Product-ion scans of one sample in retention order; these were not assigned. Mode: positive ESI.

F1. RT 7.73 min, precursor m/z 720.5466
(57.0704 | 17) | (74.0969 | 100) | (303.3323 | 17) | (367.1424 | 8) | (385.2259 | 8) | (423.2066 | 15) | (479.2719 | 51) | (535.3326 | 88) | (591.3984 | 33) | (647.4494 | 11)

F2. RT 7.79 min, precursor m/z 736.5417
(57.0705 | 19) | (74.0969 | 100) | (225.7657 | 6) | (301.0721 | 6) | (383.1396 | 10) | (439.2006 | 8) | (495.2640 | 11)

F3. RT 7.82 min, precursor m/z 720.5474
(57.0705 | 17) | (74.0970 | 92) | (329.1658 | 3) | (367.1433 | 3) | (385.2305 | 9) | (423.2077 | 17) | (479.2708 | 36) | (535.3333 | 100) | (591.3960 | 38) | (647.4551 | 11)

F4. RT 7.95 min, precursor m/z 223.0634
(62.8994 | 30) | (140.9871 | 31) | (143.9860 | 30) | (221.1851 | 100) | (223.0619 | 32)

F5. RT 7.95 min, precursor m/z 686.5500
(57.0705 | 30) | (74.0969 | 100) | (88.9149 | 4) | (183.0422 | 4) | (224.9948 | 4) | (239.1056 | 5) | (333.1472 | 8) | (389.2090 | 13) | (410.3924 | 4) | (445.2720 | 8)

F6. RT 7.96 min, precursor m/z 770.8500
(90.9770 | 54) | (158.9640 | 53) | (226.9252 | 4) | (226.9512 | 100) | (362.9259 | 9)

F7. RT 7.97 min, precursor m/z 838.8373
(90.9770 | 52) | (158.9640 | 53) | (226.9511 | 100) | (294.9377 | 5) | (303.3218 | 9) | (362.9251 | 16) | (430.9119 | 5)

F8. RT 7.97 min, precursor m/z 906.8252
(90.9770 | 45) | (158.9638 | 47) | (224.9990 | 5) | (226.9253 | 4) | (226.9513 | 100) | (294.9379 | 5) | (362.9237 | 20) | (396.8508 | 3) | (430.9093 | 9) | (525.0223 | 3)

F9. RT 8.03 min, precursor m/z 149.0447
(65.0392 | 29) | (67.0295 | 47) | (73.0474 | 36) | (75.0266 | 29) | (91.0575 | 100) | (91.0635 | 26) | (108.0556 | 38) | (121.0284 | 78) | (122.0708 | 40) | (149.0445 | 41)

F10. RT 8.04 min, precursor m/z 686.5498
(57.0705 | 31) | (74.0970 | 100) | (224.0524 | 5) | (239.1073 | 4) | (277.0864 | 3) | (295.1680 | 4) | (333.1477 | 10) | (389.2114 | 17) | (408.3004 | 4) | (445.2717 | 7)

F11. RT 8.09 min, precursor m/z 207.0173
(115.9642 | 100) | (116.9721 | 8) | (133.9746 | 51) | (165.1133 | 5) | (184.0013 | 11)

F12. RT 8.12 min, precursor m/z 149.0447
(73.0472 | 36) | (75.0267 | 17) | (78.0250 | 12) | (91.0577 | 100) | (93.0365 | 41) | (121.0283 | 55) | (121.0391 | 17) | (149.0445 | 52)

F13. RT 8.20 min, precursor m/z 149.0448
(65.0390 | 38) | (72.9376 | 23) | (73.0472 | 34) | (75.0267 | 24) | (91.0577 | 100) | (93.0366 | 63) | (121.0284 | 59) | (121.9657 | 20) | (147.0896 | 14) | (149.0445 | 60)

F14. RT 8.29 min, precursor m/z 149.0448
(73.0472 | 36) | (75.0265 | 29) | (91.0579 | 100) | (93.0368 | 44) | (118.0741 | 12) | (121.0284 | 36) | (121.9664 | 14) | (149.0446 | 37)

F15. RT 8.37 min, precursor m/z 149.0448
(65.0392 | 12) | (73.0473 | 37) | (75.0266 | 28) | (91.0577 | 100) | (93.0367 | 37) | (115.9703 | 18) | (121.0284 | 38) | (121.0382 | 13) | (138.9862 | 15) | (149.0449 | 47)

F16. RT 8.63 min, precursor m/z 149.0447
(65.0391 | 10) | (73.0474 | 52) | (75.0268 | 23) | (91.0579 | 100) | (93.0371 | 46) | (107.9059 | 18) | (115.9699 | 21) | (121.0286 | 28) | (121.0657 | 13) | (149.0445 | 50)

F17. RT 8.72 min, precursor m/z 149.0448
(65.0390 | 14) | (73.0472 | 50) | (75.0267 | 33) | (91.0580 | 100) | (93.0374 | 53) | (107.9060 | 20) | (115.9704 | 27) | (121.0288 | 38) | (143.9276 | 13) | (149.0441 | 69)

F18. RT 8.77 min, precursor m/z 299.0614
(91.0575 | 11) | (121.0750 | 5) | (220.0315 | 11) | (220.0557 | 14) | (281.0529 | 8) | (283.0296 | 18) | (285.0290 | 34) | (299.0612 | 100)

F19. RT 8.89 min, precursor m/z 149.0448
(65.0392 | 13) | (73.0473 | 41) | (75.0265 | 25) | (91.0578 | 100) | (93.0368 | 33) | (115.9702 | 21) | (121.0284 | 31) | (121.0387 | 15) | (121.0645 | 13) | (149.0446 | 52)

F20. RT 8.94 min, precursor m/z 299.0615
(57.0085 | 6) | (73.0476 | 11) | (91.0577 | 13) | (221.0762 | 9) | (221.1044 | 7) | (229.0153 | 6) | (268.9967 | 11) | (283.0304 | 24) | (285.0276 | 30) | (299.0610 | 100)

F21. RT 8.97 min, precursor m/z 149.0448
(73.0474 | 52) | (75.0267 | 29) | (91.0577 | 100) | (93.0371 | 56) | (107.9060 | 20) | (115.9695 | 24) | (116.9657 | 17) | (121.0285 | 31) | (143.9274 | 21) | (149.0448 | 71)

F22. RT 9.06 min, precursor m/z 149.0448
(73.0472 | 39) | (75.0265 | 27) | (88.0393 | 9) | (91.0577 | 100) | (93.0367 | 36) | (115.9702 | 19) | (116.9660 | 12) | (121.0284 | 36) | (143.9272 | 13) | (149.0449 | 57)

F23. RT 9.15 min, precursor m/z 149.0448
(73.0474 | 41) | (75.0266 | 42) | (91.0578 | 100) | (93.0371 | 54) | (107.9062 | 14) | (115.9704 | 16) | (121.0283 | 26) | (121.0643 | 14) | (143.9272 | 17) | (149.0448 | 68)

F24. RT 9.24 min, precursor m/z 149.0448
(73.0474 | 33) | (75.0266 | 27) | (91.0578 | 100) | (93.0372 | 46) | (116.9661 | 13) | (121.0284 | 29) | (138.9850 | 12) | (143.9269 | 15) | (143.9774 | 9) | (149.0446 | 61)

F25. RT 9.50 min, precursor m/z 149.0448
(72.9564 | 7) | (73.0473 | 42) | (75.0266 | 30) | (91.0579 | 100) | (93.0371 | 53) | (107.9062 | 8) | (115.9710 | 9) | (121.0286 | 24) | (121.0648 | 9) | (149.0448 | 64)

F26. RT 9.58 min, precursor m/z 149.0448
(58.0903 | 8) | (62.9716 | 8) | (73.0474 | 40) | (75.0265 | 24) | (91.0578 | 100) | (93.0372 | 41) | (107.9062 | 7) | (115.9699 | 13) | (121.0288 | 37) | (149.0445 | 59)

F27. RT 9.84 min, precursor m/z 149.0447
(65.0391 | 13) | (73.0473 | 36) | (75.0266 | 29) | (91.0577 | 100) | (93.0372 | 49) | (115.9699 | 14) | (121.0281 | 21) | (121.0384 | 10) | (121.0656 | 8) | (149.0444 | 50)

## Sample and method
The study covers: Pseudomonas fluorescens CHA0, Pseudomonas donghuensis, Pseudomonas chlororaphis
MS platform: Q Exactive HF
Study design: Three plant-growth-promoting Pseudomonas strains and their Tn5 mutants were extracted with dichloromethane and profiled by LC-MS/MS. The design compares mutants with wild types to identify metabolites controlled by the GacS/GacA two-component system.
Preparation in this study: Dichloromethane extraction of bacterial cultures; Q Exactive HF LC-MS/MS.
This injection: extract: dichloromethane
Dataset: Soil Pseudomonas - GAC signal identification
